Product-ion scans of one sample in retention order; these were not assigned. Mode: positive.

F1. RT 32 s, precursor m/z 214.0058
#Mass	rel_int
134.9992	34
144.9834	29
162.9939	101
172.9784	284
190.9890	999
214.0049	65

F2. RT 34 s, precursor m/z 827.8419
#Mass	rel_int
90.9773	999
106.9516	46
122.9252	92
158.9642	296
176.9617	37
204.9574	265
220.9348	60
226.9515	421
236.9084	43
242.9262	60
244.9504	46
272.9444	536
273.9477	96
274.9449	78
288.9212	160
289.9208	72
290.9436	286
291.9456	135
304.8943	48
337.7665	42
340.9344	48
358.9296	200
359.9344	118
524.6459	41

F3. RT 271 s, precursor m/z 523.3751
#Mass	rel_int
86.0971	13
98.9593	15
127.0757	208
140.1069	24
147.1171	11
152.9358	10
164.0501	12
249.1720	9
252.1970	41
309.7863	10
309.8214	17
346.2369	18
365.2800	20
378.2636	15
410.2906	348
415.3350	17
423.3171	14
459.3221	97
491.3466	105
496.9984	10
523.3748	999

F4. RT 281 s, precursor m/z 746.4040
#Mass	rel_int
104.0342	28
104.1258	27
127.0442	29
192.0333	109
205.0411	237
216.1362	201
248.0949	170
276.1144	144
285.9930	32
288.0764	38
344.1403	137
370.1577	128
398.1880	297
412.2028	37
413.2104	285
479.3745	35
596.0703	37
746.4022	999

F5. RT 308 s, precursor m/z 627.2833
#Mass	rel_int
113.1108	16
116.0715	57
116.1585	17
208.0872	19
370.1569	88
380.3168	125
398.1545	58
470.2082	130
498.2051	23
527.2300	189
627.2834	999

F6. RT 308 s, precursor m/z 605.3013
#Mass	rel_int
86.0970	999
105.8736	21
121.0648	106
124.1024	26
130.0865	384
208.9818	23
261.1649	22
263.0848	201
309.8782	28
348.1742	180
448.2260	526
476.2223	55
520.9760	26
544.3472	25

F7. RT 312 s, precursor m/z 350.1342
#Mass	rel_int
90.9772	76
189.0871	91
197.9646	35
208.0351	147
218.0191	59
306.1450	153
332.1224	67
350.1338	999

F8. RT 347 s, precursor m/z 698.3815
#Mass	rel_int
80.0625	28
145.0640	33
192.0332	144
205.0409	258
216.1351	193
248.0959	227
276.1144	126
288.0771	76
309.9247	42
344.1408	96
370.1569	127
398.1870	419
405.8646	39
413.2110	577
522.3135	87
528.0410	36
568.7901	40
657.7424	42
681.2043	35
698.3806	999

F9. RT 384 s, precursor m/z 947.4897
#Mass	rel_int
86.0971	25
138.0531	37
154.0849	19
188.0690	23
194.0806	23
217.0961	28
235.1066	40
247.1057	161
285.1579	18
291.1334	52
309.1444	47
322.1414	271
344.1581	336
382.1761	45
388.1849	98
406.1962	102
435.2281	30
491.2261	152
507.2497	22
519.2845	25
535.2548	30
553.2662	44
560.3093	200
666.3499	40
703.3734	38
800.4217	168
839.4026	18
947.4906	999

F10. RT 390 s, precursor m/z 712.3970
#Mass	rel_int
134.9995	14
148.0739	14
177.0593	17
188.1052	28
191.0611	30
192.0330	131
205.0409	274
216.1361	244
217.1447	14
219.0568	22
224.0235	16
248.0957	283
276.1143	217
288.0774	57
290.0941	23
330.1257	41
331.1330	25
344.1405	146
356.1418	14
358.1563	26
370.1562	172
384.1715	30
398.1877	390
412.2032	42
413.2110	566
522.3130	70
712.3972	999

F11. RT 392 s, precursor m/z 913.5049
#Mass	rel_int
100.0298	34
154.0876	39
247.1048	98
247.9350	35
288.1566	201
291.1308	60
309.9610	38
344.1582	213
388.1847	60
406.1967	67
491.2259	121
526.3251	144
553.2620	49
735.3973	42
766.4387	169
791.3976	46
865.8682	41
895.0213	36
913.5070	999

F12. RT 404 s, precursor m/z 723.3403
#Mass	rel_int
86.0974	15
119.9061	15
202.0078	16
256.9926	18
309.9464	24
309.9769	17
376.1286	21
389.1883	44
425.9849	16
452.1981	108
566.2660	441
609.2742	52
723.3403	999

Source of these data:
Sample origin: Stachytarpheta cayennensis
Acquired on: Q Exactive
Material: plant
Method: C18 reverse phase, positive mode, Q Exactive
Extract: methanol-water (4:1)
Latitude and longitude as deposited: 21.64 N, 158.07 W
Data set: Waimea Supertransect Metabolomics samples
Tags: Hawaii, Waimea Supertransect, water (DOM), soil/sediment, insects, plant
